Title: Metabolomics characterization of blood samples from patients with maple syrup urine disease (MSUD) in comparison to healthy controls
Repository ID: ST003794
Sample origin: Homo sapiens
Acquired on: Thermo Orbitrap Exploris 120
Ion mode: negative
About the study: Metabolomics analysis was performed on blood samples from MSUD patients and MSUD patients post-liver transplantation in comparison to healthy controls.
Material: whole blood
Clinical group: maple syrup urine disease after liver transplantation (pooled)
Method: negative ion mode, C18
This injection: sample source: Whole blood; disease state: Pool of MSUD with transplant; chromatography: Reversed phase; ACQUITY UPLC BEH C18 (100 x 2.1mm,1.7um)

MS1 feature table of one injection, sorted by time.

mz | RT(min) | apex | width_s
221.1183 | 1.82 | 1.4e5 | 2
674.3215 | 1.82 | 1.3e5 | 2
405.1192 | 1.82 | 1.3e5 | 2
283.1552 | 1.82 | 8.9e4 | 7
195.1026 | 1.82 | 8.5e4 | 4
78.9189 | 1.82 | 6.4e5 | 6
229.0870 | 1.82 | 4.8e5 | 2
158.0374 | 1.82 | 3.7e5 | 2
288.6195 | 1.82 | 3.6e5 | 2
325.2022 | 1.82 | 2.3e5 | 8
369.1741 | 1.82 | 1.8e5 | 2
539.1592 | 1.82 | 1.6e5 | 7
580.2531 | 1.82 | 1.4e5 | 4
335.1118 | 1.82 | 9.9e4 | 2
406.0463 | 1.82 | 9.2e4 | 1
405.0490 | 1.82 | 8.9e4 | 1
578.2470 | 1.82 | 8.7e4 | 2
601.3232 | 1.82 | 7.7e4 | 2
311.0904 | 1.82 | 7.2e4 | 3
371.2439 | 1.82 | 5.0e4 | 4
257.1758 | 1.82 | 3.9e5 | 2
528.2638 | 1.82 | 3.6e5 | 2
383.2076 | 1.82 | 3.1e5 | 7
173.1183 | 1.82 | 2.5e5 | 3
169.0870 | 1.82 | 2.0e5 | 4
216.1063 | 1.82 | 1.8e5 | 2
483.1328 | 1.82 | 1.5e5 | 5
241.1445 | 1.82 | 1.1e5 | 10
446.2913 | 1.82 | 1.0e5 | 2
329.0124 | 1.82 | 8.9e4 | 2
138.0197 | 1.82 | 7.9e4 | 3
264.6261 | 1.82 | 6.5e4 | 2
337.1589 | 1.82 | 5.7e4 | 2
172.1165 | 1.82 | 5.5e4 | 2
609.2511 | 1.82 | 5.1e4 | 5
311.9815 | 1.82 | 5.0e4 | 9
225.1245 | 1.83 | 6.8e5 | 7
199.1340 | 1.83 | 4.5e5 | 2
205.1234 | 1.83 | 4.1e5 | 2
359.0374 | 1.83 | 3.8e5 | 2
391.2126 | 1.83 | 2.3e5 | 6
537.1435 | 1.83 | 1.4e5 | 6
165.0408 | 1.83 | 1.0e5 | 2
269.1395 | 1.83 | 7.1e4 | 6
462.2280 | 1.83 | 6.7e4 | 2
517.1747 | 1.83 | 6.7e4 | 4
469.1535 | 1.83 | 6.4e4 | 4
341.1146 | 1.83 | 6.1e4 | 4
513.1434 | 1.83 | 5.7e4 | 11
331.1763 | 1.83 | 5.0e4 | 4
500.2074 | 1.83 | 3.1e5 | 2
205.9424 | 1.83 | 3.0e5 | 20
260.8607 | 1.83 | 7.1e4 | 12
281.1394 | 1.83 | 6.2e4 | 6
161.9433 | 1.83 | 6.1e4 | 18
465.2130 | 1.83 | 5.6e4 | 4
289.1657 | 1.83 | 5.4e4 | 7
329.2335 | 1.84 | 2.9e5 | 5
136.0404 | 1.84 | 1.4e5 | 4
287.2228 | 1.84 | 1.3e5 | 2
608.2481 | 1.84 | 1.2e5 | 5
413.2005 | 1.84 | 1.2e5 | 2
230.9389 | 1.84 | 8.9e4 | 15
236.0962 | 1.84 | 6.4e4 | 2
393.2283 | 1.84 | 2.5e5 | 8
165.0921 | 1.84 | 1.9e5 | 3
213.1496 | 1.84 | 1.7e5 | 10
381.1919 | 1.84 | 1.0e5 | 10
206.9408 | 1.84 | 8.2e4 | 9
392.2162 | 1.84 | 6.1e4 | 6
345.1918 | 1.84 | 5.3e4 | 5
481.1172 | 1.84 | 5.2e4 | 7
347.2075 | 1.84 | 5.1e4 | 5
215.1652 | 1.85 | 2.4e5 | 2
253.1445 | 1.85 | 1.8e5 | 3
515.1591 | 1.85 | 1.7e5 | 6
666.3262 | 1.85 | 1.3e5 | 4
258.1169 | 1.85 | 8.5e4 | 4
588.2582 | 1.85 | 8.3e4 | 5
209.1547 | 1.85 | 8.0e4 | 2
626.3311 | 1.85 | 7.2e4 | 4
427.1431 | 1.85 | 6.9e4 | 4
446.2034 | 1.85 | 6.3e4 | 4
474.2277 | 1.85 | 6.1e4 | 4
329.1145 | 1.85 | 6.1e4 | 2
229.0540 | 1.85 | 6.0e4 | 2
287.1864 | 1.85 | 5.8e4 | 10
608.2842 | 1.85 | 5.2e4 | 6
327.2178 | 1.85 | 7.0e5 | 6
467.1380 | 1.85 | 4.7e5 | 3
280.6221 | 1.85 | 4.4e5 | 2
512.2689 | 1.85 | 2.5e5 | 2
521.1485 | 1.85 | 9.3e4 | 5
590.2740 | 1.85 | 8.3e4 | 7
160.9319 | 1.85 | 7.6e4 | 3
467.2286 | 1.85 | 6.8e4 | 6
924.4743 | 1.85 | 6.5e4 | 2
194.9870 | 1.85 | 5.8e4 | 2
411.2197 | 1.85 | 5.4e4 | 4
79.0176 | 1.85 | 5.2e4 | 15
